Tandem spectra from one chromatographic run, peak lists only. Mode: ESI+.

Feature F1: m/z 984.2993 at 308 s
mass/charge | I(rel) %
:--- | :---
83.0465 | 5
107.0475 | 7
109.0277 | 3
111.0442 | 6
119.0489 | 6
141.0520 | 6
147.0434 | 72
148.0469 | 6
148.0783 | 4
152.1196 | 3
163.0354 | 3
163.0612 | 3
167.0331 | 31
168.0365 | 9
169.0482 | 5
173.0574 | 6
185.0434 | 41
187.0761 | 3
213.0927 | 10
231.1035 | 6
257.0807 | 7
258.0841 | 4
275.0914 | 8
276.0956 | 3
293.1025 | 100
294.1046 | 23
295.1041 | 5
317.0629 | 5
329.0870 | 4
331.0699 | 5
351.0694 | 4
455.1538 | 4
505.1344 | 3
525.1791 | 3
726.3821 | 3
933.2640 | 3

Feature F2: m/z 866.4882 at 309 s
mass/charge | I(rel) %
:--- | :---
130.0515 | 5
147.0445 | 18
154.0631 | 5
167.0317 | 6
177.0523 | 12
185.1052 | 5
190.1328 | 5
195.0821 | 6
248.0859 | 8
248.1372 | 5
269.1533 | 5
282.1143 | 6
286.0386 | 7
293.1025 | 14
301.0658 | 5
303.0494 | 5
304.1324 | 5
317.0681 | 12
331.0751 | 10
352.1499 | 5
426.2215 | 5
473.2028 | 6
477.2121 | 5
480.1151 | 5
504.2082 | 5
556.1603 | 5
561.2905 | 5
563.2360 | 6
702.2195 | 5
716.7787 | 5
772.2126 | 6
785.3221 | 5
851.1723 | 5
864.3174 | 7
864.4736 | 8
866.4888 | 100

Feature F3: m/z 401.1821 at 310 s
mass/charge | I(rel) %
:--- | :---
80.0462 | 13
112.0849 | 21
120.0446 | 15
130.1038 | 18
131.9769 | 14
136.0748 | 13
145.0326 | 22
147.0411 | 25
149.0670 | 14
160.0757 | 43
172.0757 | 17
197.0706 | 24
198.0961 | 18
207.1155 | 18
211.0914 | 17
212.1062 | 14
214.1235 | 100
215.1245 | 19
230.0928 | 13
237.1002 | 17
239.1161 | 20
240.1160 | 30
244.1020 | 14
246.1118 | 21
256.1415 | 40
257.1274 | 45
258.1127 | 34
267.1572 | 16
270.1558 | 13
273.1723 | 19
283.1080 | 18
285.1297 | 14
300.1340 | 27
317.1599 | 20
326.1465 | 15
401.1826 | 40

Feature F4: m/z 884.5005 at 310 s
mass/charge | I(rel) %
:--- | :---
115.0529 | 2
147.0437 | 4
164.0398 | 2
168.1114 | 2
175.0600 | 2
222.0996 | 1
271.0623 | 2
275.1153 | 1
287.0604 | 1
293.0932 | 3
293.1849 | 2
294.0970 | 2
317.0664 | 4
318.0599 | 2
369.0782 | 1
440.1131 | 2
460.0469 | 2
479.1115 | 2
479.2251 | 2
489.7287 | 2
519.8349 | 2
596.7783 | 2
658.2385 | 2
661.8091 | 1
713.8536 | 2
771.2082 | 2
864.4719 | 2
865.4847 | 2
866.4816 | 3
867.4926 | 2
868.3299 | 2
880.4728 | 2
881.4846 | 2
882.3595 | 1
882.4836 | 15
884.4980 | 100

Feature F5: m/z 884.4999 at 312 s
mass/charge | I(rel) %
:--- | :---
127.0464 | 5
137.0873 | 4
144.0674 | 6
147.0448 | 22
148.0497 | 5
152.0607 | 4
171.0398 | 4
181.0883 | 4
185.0970 | 6
187.0798 | 11
203.1776 | 5
205.0924 | 5
271.0631 | 5
278.1142 | 5
291.1118 | 4
293.0986 | 10
294.1036 | 4
295.1322 | 4
317.0652 | 18
318.0708 | 4
363.6626 | 4
422.1786 | 4
456.2519 | 5
462.2502 | 4
521.6227 | 4
534.2639 | 4
648.8044 | 4
671.2700 | 5
709.2552 | 4
734.1757 | 4
864.4752 | 24
865.4852 | 9
866.4764 | 6
867.4861 | 5
882.4843 | 29
884.4984 | 100

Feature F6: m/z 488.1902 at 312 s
mass/charge | I(rel) %
:--- | :---
98.0611 | 8
111.0480 | 8
116.0767 | 12
134.0608 | 12
147.0436 | 100
150.0897 | 13
152.0631 | 9
166.0824 | 9
168.1036 | 9
178.0873 | 12
180.1040 | 11
192.1036 | 10
196.0967 | 13
197.0980 | 8
197.1311 | 9
221.0882 | 8
222.1302 | 11
237.1070 | 9
268.7701 | 8
272.1028 | 12
274.1278 | 8
293.0993 | 10
296.1202 | 8
296.1886 | 8
297.1297 | 8
313.1725 | 9
315.1324 | 10
317.0669 | 11
341.0636 | 8
358.0836 | 10
359.0843 | 10
364.1253 | 10
409.1742 | 10
409.2708 | 8
441.1703 | 9
488.1854 | 14

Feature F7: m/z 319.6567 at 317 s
mass/charge | I(rel) %
:--- | :---
84.0809 | 4
91.0524 | 8
100.0759 | 6
108.0790 | 3
109.0694 | 5
123.0434 | 100
124.0479 | 10
131.0717 | 3
138.0662 | 5
144.0751 | 3
146.1587 | 3
152.0707 | 4
158.0812 | 3
161.1110 | 4
163.0026 | 3
165.0559 | 12
166.0502 | 3
168.0781 | 5
174.8577 | 3
175.1298 | 3
177.0627 | 3
189.1007 | 5
192.1234 | 3
196.1693 | 3
208.1107 | 3
221.1273 | 4
222.1124 | 54
223.1155 | 7
228.1495 | 3
229.1372 | 3
233.1547 | 5
236.1279 | 8
274.1952 | 3
276.2045 | 3
293.1893 | 6
308.1020 | 5

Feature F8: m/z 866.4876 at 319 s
mass/charge | I(rel) %
:--- | :---
97.0281 | 1
115.0827 | 1
145.0499 | 1
147.0443 | 2
147.0878 | 1
163.0554 | 1
177.0644 | 1
293.0952 | 1
317.0615 | 2
329.1960 | 1
362.2191 | 1
392.1879 | 1
414.1150 | 1
428.1232 | 1
489.2534 | 1
552.6932 | 1
557.6687 | 1
693.3478 | 1
709.3324 | 1
722.7207 | 1
846.4485 | 1
848.3820 | 1
850.5209 | 1
861.6328 | 1
863.4485 | 1
864.4581 | 2
866.4869 | 100

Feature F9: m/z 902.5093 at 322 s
mass/charge | I(rel) %
:--- | :---
111.0429 | 4
113.0927 | 3
126.1001 | 4
130.0492 | 4
147.0417 | 15
181.0642 | 4
183.0307 | 4
225.0320 | 4
225.1155 | 4
253.0852 | 3
271.1779 | 4
273.1099 | 4
287.0535 | 5
288.1104 | 4
293.0992 | 11
317.0677 | 10
348.1859 | 3
376.4451 | 3
395.1944 | 5
414.2112 | 4
441.1476 | 4
445.1826 | 4
450.1089 | 4
466.1486 | 5
479.1113 | 4
559.3784 | 5
578.2383 | 5
689.8081 | 4
715.9324 | 4
738.6840 | 4
808.2996 | 4
898.5328 | 4
899.4561 | 7
900.4866 | 15
900.9201 | 4
902.5098 | 100

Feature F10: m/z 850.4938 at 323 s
mass/charge | I(rel) %
:--- | :---
850.2950 | 1
850.4935 | 100
850.6768 | 1

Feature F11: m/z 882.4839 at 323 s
mass/charge | I(rel) %
:--- | :---
124.0743 | 1
129.0567 | 3
147.0412 | 2
165.0703 | 1
177.0525 | 1
179.0845 | 1
179.1244 | 1
194.1152 | 1
234.0572 | 1
236.1761 | 1
237.1886 | 1
285.1852 | 1
293.1019 | 1
307.1985 | 1
317.0673 | 3
324.0863 | 1
349.1515 | 1
394.2916 | 1
411.3250 | 1
416.3441 | 1
428.3239 | 1
430.0553 | 1
538.6484 | 1
570.2292 | 1
644.0124 | 1
707.2712 | 1
714.6299 | 1
738.2684 | 1
771.2354 | 1
866.4661 | 1
867.4690 | 1
869.0981 | 1
870.2872 | 1
878.4369 | 2
880.4633 | 7
882.4826 | 100

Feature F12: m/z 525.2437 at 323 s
mass/charge | I(rel) %
:--- | :---
107.0458 | 8
118.0669 | 8
119.0506 | 15
126.1188 | 9
127.0383 | 13
129.0576 | 11
136.0744 | 100
137.0794 | 27
146.0592 | 35
147.0424 | 26
159.0955 | 9
181.0968 | 46
188.0704 | 17
189.0710 | 11
200.1114 | 9
209.0926 | 18
233.1226 | 9
235.1460 | 7
246.1218 | 11
259.1248 | 8
269.1252 | 7
273.1230 | 39
293.1072 | 8
301.1152 | 8
302.1462 | 11
321.1516 | 8
344.1695 | 9
361.1938 | 11
396.3303 | 8
397.3302 | 7
398.3420 | 17
414.3331 | 32
415.3340 | 12
475.2270 | 10
492.2547 | 24
525.2363 | 9

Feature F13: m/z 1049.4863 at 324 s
mass/charge | I(rel) %
:--- | :---
95.0591 | 4
98.0572 | 2
107.0519 | 3
126.0912 | 2
127.0442 | 3
129.0541 | 2
145.0621 | 3
146.0624 | 2
147.0442 | 7
148.0504 | 3
169.0718 | 2
273.1304 | 4
274.1220 | 2
293.1017 | 4
303.1598 | 3
305.0662 | 2
317.0700 | 6
318.0633 | 2
318.1481 | 3
323.1062 | 2
343.0866 | 2
344.1665 | 3
345.1529 | 2
381.3210 | 3
415.3233 | 3
429.3021 | 4
435.1025 | 2
450.1302 | 3
477.1308 | 3
661.3042 | 3
735.3970 | 2
885.4379 | 2
993.5562 | 3
1021.5062 | 3
1022.4529 | 2
1049.4840 | 100

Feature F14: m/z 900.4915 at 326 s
mass/charge | I(rel) %
:--- | :---
110.0953 | 6
127.9961 | 6
130.0718 | 6
137.0594 | 7
147.0428 | 6
151.1169 | 6
163.0379 | 6
169.0468 | 6
175.1126 | 5
181.1188 | 6
259.1405 | 6
293.0953 | 9
294.1077 | 6
317.0585 | 14
356.1034 | 6
371.1552 | 5
374.1415 | 7
428.3115 | 7
452.3895 | 5
461.3015 | 6
474.2627 | 5
500.6617 | 5
577.2058 | 6
577.3676 | 8
578.2573 | 6
579.3775 | 7
608.2524 | 6
680.3182 | 5
709.2783 | 5
778.2166 | 5
839.3270 | 5
854.4854 | 6
896.2791 | 5
897.4893 | 8
898.4716 | 8
900.4920 | 100

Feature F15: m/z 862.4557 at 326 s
mass/charge | I(rel) %
:--- | :---
83.0465 | 2
110.0703 | 2
116.0699 | 1
123.0420 | 2
147.0433 | 3
150.1127 | 1
153.0676 | 1
163.0759 | 1
171.0996 | 1
196.0730 | 2
223.1537 | 2
229.1188 | 2
265.1185 | 2
284.1483 | 2
289.1338 | 2
293.1041 | 3
317.0645 | 1
321.1646 | 1
324.1611 | 2
330.0818 | 1
374.2068 | 2
411.0768 | 1
465.1916 | 2
563.2133 | 1
582.8421 | 1
677.2175 | 1
691.6682 | 1
775.4954 | 2
831.1039 | 1
843.3872 | 2
849.4323 | 2
856.4048 | 2
857.5356 | 2
859.3845 | 1
860.3790 | 2
862.4559 | 100

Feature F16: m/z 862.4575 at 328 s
mass/charge | I(rel) %
:--- | :---
89.1094 | 5
111.0446 | 5
114.0632 | 4
115.0358 | 5
120.0770 | 5
147.0439 | 15
168.0572 | 4
175.1494 | 4
216.1463 | 6
218.1064 | 4
234.1635 | 5
285.1312 | 4
293.1036 | 5
317.0681 | 6
335.1428 | 4
341.1905 | 5
342.2275 | 6
434.2172 | 5
435.1643 | 4
468.5642 | 5
479.1196 | 4
481.0986 | 4
516.1805 | 5
560.1931 | 4
623.1571 | 4
624.1552 | 4
645.3093 | 6
648.1511 | 6
679.3252 | 5
730.3097 | 4
788.3334 | 4
844.3981 | 4
848.8819 | 6
858.3436 | 4
860.4336 | 10
862.4557 | 100

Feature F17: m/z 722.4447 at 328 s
mass/charge | I(rel) %
:--- | :---
83.0509 | 3
97.0338 | 3
102.0969 | 3
104.0723 | 3
107.0889 | 3
109.0251 | 4
127.0405 | 4
139.1519 | 3
141.0925 | 3
145.0485 | 24
146.0537 | 4
147.0415 | 8
163.0589 | 9
163.1491 | 8
181.1568 | 7
183.1624 | 3
188.0759 | 3
194.0735 | 4
199.1671 | 25
200.1700 | 5
217.1824 | 3
247.0842 | 4
298.1732 | 3
317.0627 | 7
323.1091 | 5
325.1090 | 5
339.1149 | 3
356.1935 | 3
384.1573 | 3
413.1858 | 3
425.2318 | 3
520.1341 | 3
622.0306 | 10
720.3562 | 3
720.4321 | 7
722.4445 | 100

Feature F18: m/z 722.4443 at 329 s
mass/charge | I(rel) %
:--- | :---
84.0607 | 4
91.0533 | 4
104.0679 | 5
109.0298 | 5
139.1461 | 5
142.0910 | 4
145.0495 | 10
147.0452 | 5
148.0516 | 4
150.0568 | 4
155.0271 | 4
163.0563 | 4
163.1460 | 4
177.0943 | 4
181.1598 | 9
191.0303 | 5
199.1684 | 18
207.0819 | 4
215.0680 | 4
317.0629 | 6
330.0698 | 4
331.0804 | 7
383.1358 | 4
396.1160 | 4
424.1420 | 4
501.2895 | 4
540.0012 | 4
579.2224 | 4
616.2475 | 4
622.0324 | 16
623.0504 | 4
702.2696 | 4
708.9164 | 4
720.3621 | 5
720.4369 | 4
722.4473 | 100

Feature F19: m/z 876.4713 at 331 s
mass/charge | I(rel) %
:--- | :---
120.0890 | 8
126.0510 | 8
147.0412 | 21
162.1024 | 11
163.0516 | 8
167.0355 | 8
173.0559 | 11
183.1490 | 9
199.1123 | 9
199.1505 | 9
203.0246 | 9
229.1128 | 8
249.0996 | 9
253.0631 | 10
271.0699 | 10
287.0887 | 8
303.0494 | 10
317.0678 | 9
319.0799 | 9
322.1418 | 8
330.1782 | 8
350.0770 | 9
438.2082 | 9
455.1598 | 8
458.2617 | 9
518.7747 | 10
569.1611 | 9
583.2461 | 12
598.1149 | 13
628.2254 | 9
646.2291 | 9
722.4484 | 8
772.2599 | 10
843.1970 | 9
872.5248 | 10
876.4742 | 100

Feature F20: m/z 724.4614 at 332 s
mass/charge | I(rel) %
:--- | :---
97.0322 | 4
100.1096 | 3
104.0709 | 5
111.0488 | 4
120.0498 | 3
122.0822 | 3
147.0443 | 11
149.0573 | 3
163.1471 | 3
177.0519 | 7
191.1787 | 3
215.0894 | 3
227.1833 | 4
275.0685 | 3
275.1476 | 3
287.1661 | 3
288.1609 | 3
293.1003 | 4
302.6741 | 4
310.1143 | 3
317.0735 | 6
347.0996 | 3
368.1848 | 4
442.5015 | 3
450.1931 | 3
476.2958 | 3
493.1844 | 3
602.2357 | 3
611.3113 | 3
622.0255 | 11
634.2048 | 3
659.7543 | 3
721.4283 | 3
721.6985 | 3
722.4433 | 13
724.4584 | 100

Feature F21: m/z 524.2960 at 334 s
mass/charge | I(rel) %
:--- | :---
83.0483 | 4
85.0301 | 5
86.0965 | 3
97.0272 | 7
99.0975 | 4
109.0276 | 6
115.0443 | 4
117.0578 | 7
124.1096 | 4
127.0363 | 3
129.0549 | 9
135.0485 | 4
145.0464 | 7
147.0658 | 5
150.0957 | 3
166.1090 | 5
176.0796 | 3
181.1042 | 4
186.1200 | 3
194.0818 | 3
196.1015 | 3
198.0968 | 3
245.1891 | 3
272.0167 | 4
298.1903 | 3
311.1244 | 3
311.1840 | 3
396.3219 | 9
398.3400 | 100
399.3427 | 33
400.3486 | 8
440.2166 | 4
442.2213 | 4
444.2516 | 4
452.7321 | 3
506.2095 | 3

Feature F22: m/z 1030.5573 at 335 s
mass/charge | I(rel) %
:--- | :---
107.0477 | 10
147.0413 | 13
167.0380 | 6
171.1282 | 6
187.0770 | 6
253.1902 | 9
257.0992 | 6
293.1025 | 7
309.1774 | 7
317.0651 | 6
323.1191 | 7
323.1631 | 6
364.1479 | 5
395.1507 | 6
396.0959 | 5
413.1292 | 6
418.2493 | 6
424.2196 | 6
474.6872 | 6
478.1505 | 5
503.1786 | 6
504.2183 | 8
578.2955 | 6
776.7916 | 7
792.2964 | 6
793.2034 | 5
825.2730 | 6
835.5522 | 5
898.4149 | 7
899.8696 | 8
959.4694 | 6
997.7839 | 5
1021.3487 | 6
1028.4045 | 5
1028.5378 | 12
1030.5552 | 100

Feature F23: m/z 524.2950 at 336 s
mass/charge | I(rel) %
:--- | :---
85.0278 | 34
95.0503 | 14
97.0419 | 14
98.0985 | 15
99.0798 | 15
109.1057 | 13
115.0401 | 13
121.0272 | 15
124.0454 | 14
140.0707 | 16
143.1453 | 14
147.0432 | 19
149.0817 | 14
164.1315 | 13
178.1278 | 16
179.0871 | 13
181.0497 | 16
213.1653 | 14
216.1308 | 13
220.0637 | 15
257.1026 | 14
270.1312 | 13
293.1306 | 13
319.1795 | 16
333.0750 | 14
383.3274 | 31
395.4633 | 14
396.3279 | 19
398.3416 | 100
399.3439 | 44
433.1770 | 15
435.2000 | 13
439.1875 | 14
475.1931 | 16
508.2035 | 14
510.2193 | 16

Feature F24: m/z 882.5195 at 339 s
mass/charge | I(rel) %
:--- | :---
881.4562 | 1
882.5194 | 100
882.9977 | 1

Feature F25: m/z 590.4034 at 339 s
mass/charge | I(rel) %
:--- | :---
85.0261 | 11
120.0913 | 15
127.0824 | 8
130.0470 | 11
133.0551 | 8
134.0432 | 8
147.0429 | 32
150.0584 | 10
155.0520 | 9
171.1024 | 8
181.0938 | 8
187.1030 | 10
207.1079 | 11
217.1387 | 8
236.0662 | 9
238.9928 | 8
267.1235 | 10
297.1795 | 12
299.1933 | 15
317.6860 | 8
332.2085 | 9
344.2203 | 9
379.1624 | 9
396.3212 | 20
398.3438 | 12
413.1419 | 10
443.2805 | 9
456.1832 | 8
476.6653 | 8
547.1221 | 10
555.3477 | 8
571.2618 | 11
571.8878 | 8
587.0749 | 10
588.3531 | 8
590.4059 | 100

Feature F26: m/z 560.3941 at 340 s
mass/charge | I(rel) %
:--- | :---
150.1288 | 1
396.3266 | 1
558.3781 | 100
560.3893 | 26

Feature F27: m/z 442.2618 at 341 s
mass/charge | I(rel) %
:--- | :---
85.0286 | 3
97.0289 | 1
98.0966 | 1
129.0545 | 4
147.0645 | 1
396.3267 | 2
398.3421 | 100
399.3451 | 29
400.3477 | 4

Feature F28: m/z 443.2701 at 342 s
mass/charge | I(rel) %
:--- | :---
85.0285 | 4
97.0291 | 1
98.0963 | 2
127.0379 | 1
129.0541 | 4
147.0636 | 2
396.3230 | 1
398.3417 | 100
399.3448 | 34
400.3470 | 5

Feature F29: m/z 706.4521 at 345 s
mass/charge | I(rel) %
:--- | :---
704.4369 | 6
706.4515 | 100

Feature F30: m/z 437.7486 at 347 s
mass/charge | I(rel) %
:--- | :---
83.0516 | 3
85.0271 | 7
98.0963 | 8
98.1163 | 3
99.0456 | 5
99.0974 | 4
111.0418 | 5
112.0460 | 5
113.0569 | 2
126.1258 | 2
129.0526 | 9
136.0511 | 2
136.0976 | 3
142.1646 | 2
147.0488 | 3
147.0662 | 6
149.0593 | 2
153.0559 | 4
171.0664 | 3
173.0979 | 3
176.0757 | 2
213.0843 | 2
216.1466 | 2
239.0877 | 4
258.1303 | 2
264.1138 | 3
277.1437 | 2
278.1442 | 2
281.0154 | 2
320.2320 | 2
329.1619 | 2
379.1662 | 2
398.3413 | 100
399.3441 | 36
400.3473 | 11
437.7491 | 16

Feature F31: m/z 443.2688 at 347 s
mass/charge | I(rel) %
:--- | :---
85.0288 | 4
85.0573 | 1
99.0125 | 2
109.0313 | 2
121.0454 | 2
123.1187 | 2
125.1019 | 1
127.0389 | 2
129.0519 | 3
130.0589 | 2
135.1180 | 1
137.1084 | 2
154.1225 | 2
156.0464 | 2
158.1048 | 1
163.0355 | 1
189.1581 | 1
207.1890 | 1
208.1249 | 2
213.1645 | 2
298.1667 | 2
314.1870 | 2
326.2987 | 2
362.2953 | 2
373.2151 | 1
384.6957 | 1
396.3196 | 4
397.3268 | 3
398.3399 | 100
399.3440 | 31
399.9443 | 1
400.3506 | 6
401.3681 | 3
401.4329 | 1
437.7384 | 1
441.2690 | 2

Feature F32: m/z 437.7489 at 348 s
mass/charge | I(rel) %
:--- | :---
83.0484 | 5
84.0589 | 4
85.0297 | 19
86.0320 | 5
98.0980 | 5
99.1134 | 5
111.0405 | 5
114.0527 | 5
129.0567 | 11
135.1111 | 5
153.0603 | 4
156.0668 | 8
164.0834 | 4
167.0638 | 5
169.0526 | 5
178.1543 | 4
180.1104 | 4
195.0721 | 5
209.1070 | 6
226.0055 | 5
235.1395 | 4
237.1304 | 6
239.1740 | 5
240.0820 | 6
240.1128 | 5
245.1363 | 5
291.1391 | 5
305.1527 | 5
317.6751 | 5
356.1412 | 5
398.3406 | 100
399.3423 | 36
400.3540 | 33
401.3565 | 12
437.7518 | 7

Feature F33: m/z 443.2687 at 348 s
mass/charge | I(rel) %
:--- | :---
85.0292 | 11
87.0447 | 4
96.9577 | 4
97.0197 | 3
99.0402 | 4
107.0848 | 3
111.0460 | 4
112.1116 | 3
127.0367 | 3
147.0667 | 7
147.1192 | 3
151.0400 | 5
154.0557 | 3
159.0954 | 4
203.1862 | 3
217.0917 | 4
224.0786 | 3
226.1131 | 3
233.1120 | 3
240.0943 | 3
251.1059 | 3
264.1064 | 3
280.1041 | 3
305.1180 | 3
336.6991 | 3
346.8221 | 3
356.1337 | 3
387.1799 | 3
396.3261 | 5
398.3425 | 100
399.3455 | 36
399.9123 | 3
400.3498 | 7
401.3582 | 4
415.3675 | 3
441.2688 | 3

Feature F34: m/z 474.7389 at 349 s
mass/charge | I(rel) %
:--- | :---
83.0484 | 3
85.0298 | 5
97.0282 | 3
97.0478 | 4
98.9843 | 18
111.0438 | 4
123.0428 | 4
127.0386 | 20
134.0968 | 3
134.9820 | 3
137.0595 | 3
145.0509 | 6
151.0141 | 7
152.9922 | 4
154.0040 | 4
164.9921 | 5
165.1565 | 3
176.9931 | 4
209.0201 | 6
212.9951 | 3
216.1026 | 4
219.0204 | 3
227.0306 | 13
243.0259 | 10
249.0146 | 3
268.1871 | 3
300.1888 | 3
316.1071 | 3
331.0099 | 4
396.3276 | 3
398.0894 | 4
398.3418 | 100
399.3442 | 30
399.7374 | 3
400.3451 | 8
472.2154 | 4

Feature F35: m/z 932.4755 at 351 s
mass/charge | I(rel) %
:--- | :---
98.0986 | 3
178.0112 | 3
211.1333 | 2
213.0155 | 2
291.0307 | 2
293.1006 | 3
317.0663 | 49
317.1652 | 3
318.0665 | 12
371.2362 | 2
384.1929 | 2
457.0881 | 2
479.1171 | 6
479.4999 | 3
484.2619 | 3
539.2303 | 2
609.1608 | 2
669.7466 | 2
704.4730 | 2
706.4519 | 8
707.4500 | 7
720.7720 | 2
771.2181 | 9
772.2071 | 4
786.4119 | 3
810.5405 | 3
835.4948 | 3
852.5025 | 3
852.5419 | 4
912.4883 | 2
914.4734 | 4
915.4673 | 3
923.7909 | 2
929.3774 | 4
930.4586 | 3
932.4739 | 100

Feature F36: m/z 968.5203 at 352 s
mass/charge | I(rel) %
:--- | :---
118.0864 | 10
147.0436 | 22
165.0474 | 11
185.1243 | 12
250.1082 | 10
286.2843 | 10
288.2018 | 12
297.0999 | 10
329.3083 | 10
403.1158 | 12
404.9944 | 11
447.2747 | 10
480.1271 | 13
488.7352 | 10
542.0227 | 13
554.7621 | 15
645.0374 | 13
671.7653 | 12
676.2512 | 10
677.5134 | 11
720.1262 | 10
737.2479 | 10
755.3138 | 10
771.2054 | 12
786.0248 | 10
795.7938 | 10
848.4022 | 10
896.5159 | 10
918.9987 | 10
921.2242 | 10
964.5386 | 41
965.5533 | 59
965.7335 | 17
966.5037 | 47
966.8511 | 10
968.5225 | 100

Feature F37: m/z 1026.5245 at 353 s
mass/charge | I(rel) %
:--- | :---
86.0984 | 8
145.1004 | 8
147.0433 | 12
159.0964 | 9
164.0679 | 7
191.1733 | 7
211.1477 | 7
237.0600 | 6
294.1016 | 8
329.1530 | 8
333.0968 | 12
343.1327 | 9
415.3142 | 7
417.1890 | 7
428.3211 | 7
450.9152 | 9
508.1376 | 8
610.1964 | 7
620.2375 | 9
691.7159 | 7
705.5430 | 7
718.8192 | 8
720.2859 | 8
736.2275 | 7
783.7294 | 8
869.4897 | 8
900.8430 | 9
900.9384 | 7
922.8782 | 8
934.2387 | 7
937.3875 | 7
1022.2014 | 7
1022.5325 | 8
1024.5266 | 8
1024.6948 | 6
1026.5265 | 100

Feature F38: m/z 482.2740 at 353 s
mass/charge | I(rel) %
:--- | :---
84.0428 | 11
85.0284 | 9
98.9843 | 16
101.0589 | 11
111.0468 | 21
119.0585 | 12
127.0376 | 15
134.9678 | 9
151.0522 | 11
168.0621 | 13
190.9993 | 8
191.0551 | 9
194.0823 | 19
195.0798 | 8
196.0583 | 8
200.0411 | 12
208.0646 | 8
209.0188 | 13
212.0910 | 11
227.0260 | 8
240.0895 | 23
241.0858 | 12
258.0934 | 11
302.1614 | 11
305.1354 | 8
322.0349 | 8
326.1657 | 13
368.1393 | 10
386.0618 | 8
396.3259 | 11
398.3412 | 100
399.3427 | 51
400.3483 | 13
426.6561 | 8
442.2050 | 8
455.3340 | 10

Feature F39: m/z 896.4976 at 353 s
mass/charge | I(rel) %
:--- | :---
112.0927 | 9
147.0428 | 19
161.1419 | 11
163.0583 | 12
171.0737 | 15
183.1653 | 9
198.9374 | 10
214.0876 | 9
220.1080 | 9
271.1486 | 9
275.1709 | 10
279.1764 | 10
289.2220 | 10
312.1426 | 11
317.0572 | 10
326.1462 | 13
332.1648 | 13
336.1703 | 9
398.3353 | 9
410.3009 | 13
428.3141 | 21
428.3622 | 10
546.0991 | 11
614.7037 | 10
660.2095 | 10
771.2439 | 10
787.4131 | 10
797.7241 | 9
868.4751 | 15
869.4951 | 17
881.3958 | 10
892.5024 | 31
893.5003 | 100
893.6059 | 11
894.5074 | 93
896.5011 | 79

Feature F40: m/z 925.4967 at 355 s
mass/charge | I(rel) %
:--- | :---
163.0379 | 15
187.0771 | 12
187.1424 | 13
300.1335 | 14
317.0588 | 13
353.1605 | 15
413.2951 | 14
442.2801 | 13
495.1869 | 15
515.2347 | 13
547.6984 | 13
564.7061 | 12
609.1651 | 20
631.9588 | 12
644.0272 | 25
727.3040 | 13
734.4331 | 19
757.1558 | 14
783.3283 | 13
835.5814 | 19
836.7716 | 12
852.5103 | 31
853.5185 | 15
878.3604 | 17
878.4841 | 20
879.4822 | 24
880.5090 | 100
881.4952 | 90
882.5032 | 39
883.5020 | 12
910.3685 | 13
922.4666 | 17
922.5100 | 17
923.4874 | 13
923.6511 | 15
925.5062 | 93

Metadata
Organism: Solanum tuberosum
Mass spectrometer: maXis Impact
Preparation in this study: Potato samples processed by six cooking methods, extracted, 5 ul injected on C18 reversed-phase UHPLC, Bruker maXis Impact, positive-mode LC-MS/MS.
Material: potato tuber
Treatment: Chips
Strain: Purple Majesty
Method: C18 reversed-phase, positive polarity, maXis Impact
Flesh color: Purple
Study: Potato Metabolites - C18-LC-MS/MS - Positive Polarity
